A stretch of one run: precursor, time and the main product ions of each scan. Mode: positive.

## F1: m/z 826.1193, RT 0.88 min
**ABUNDANT** 622.0284
**LESS ABUNDANT** 188.0704,623.0302,205.0967
**LOW ABUNDANCE** 203.1392,189.0736,624.0342

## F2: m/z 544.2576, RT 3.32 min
**ABUNDANT** 136.0748,156.0768
**LESS ABUNDANT** 279.0980,251.1023,255.1449,110.0718,242.1120,224.1034,155.0812,185.0927
**LOW ABUNDANCE** 137.0803,245.0752,119.0481,233.0897,355.1995,327.2031,337.1880,426.2733

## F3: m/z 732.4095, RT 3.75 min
**ABUNDANT** 413.2404
**LESS ABUNDANT** 414.2426,316.1870,695.4021,183.1467,280.2033
**LOW ABUNDANCE** 308.1954,226.1559,696.4130,228.1331,211.1424,526.2947,574.8234,624.3741,357.1774,309.2004,195.1138,680.3747

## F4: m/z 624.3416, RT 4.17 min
**ABUNDANT** 622.0256
**LESS ABUNDANT** 540.0024
**LOW ABUNDANCE** 477.9865,558.0153,475.9899,455.9850,393.9698

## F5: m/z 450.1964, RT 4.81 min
**ABUNDANT** 285.1850
**LESS ABUNDANT** 267.1749,317.1566,331.1914,215.1050,122.0271,243.1363,286.1872
**LOW ABUNDANCE** 275.1124,225.1288,283.1664,120.0095,235.0791,284.1729,203.1072,229.1221,191.1088,268.1792

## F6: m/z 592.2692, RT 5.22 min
**ABUNDANT** 179.0473,177.0329,285.1848,308.0912
**LESS ABUNDANT** 317.1566,162.0221,286.1884,130.0489,306.0775,592.2691,231.0420,233.0612,131.0468,288.0658
**LOW ABUNDANCE** 283.1681,180.0539,301.1245,243.1386

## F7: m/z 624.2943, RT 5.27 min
**ABUNDANT** 622.0287
**LESS ABUNDANT** 540.0054
**LOW ABUNDANCE** 477.9890,558.0159,475.9938,393.9702,455.9854

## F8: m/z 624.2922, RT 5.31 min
**ABUNDANT** 622.0288
**LESS ABUNDANT** 540.0061
**LOW ABUNDANCE** 558.0164,477.9894,475.9944

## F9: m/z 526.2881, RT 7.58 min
**ABUNDANT** 465.2348,526.2872
**LESS ABUNDANT** 466.2387,167.9797,124.9371,483.2440,184.0728
**LOW ABUNDANCE** 467.2403,185.9893

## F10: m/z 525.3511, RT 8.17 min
**ABUNDANT** 525.3527
**LOW ABUNDANCE** 273.1802,184.0695

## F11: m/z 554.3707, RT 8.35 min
**ABUNDANT** 554.3718,299.1967
**LOW ABUNDANCE** 300.1997

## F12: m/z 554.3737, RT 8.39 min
**ABUNDANT** 554.3704
**LOW ABUNDANCE** 340.3155

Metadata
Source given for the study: food metagenome
MS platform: maXis
Preparation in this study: Ethanol-water (19:1) extraction using FoodOmics protocol; sulfadimethoxine internal standard; C18 reverse-phase UHPLC; Bruker maXis Impact HD, ESI positive, MS and MS/MS.
Method: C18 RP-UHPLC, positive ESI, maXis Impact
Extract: ethanol-water (19:1)
Strain: Empire brand, raised without antibiotics
Material: ground meat
Data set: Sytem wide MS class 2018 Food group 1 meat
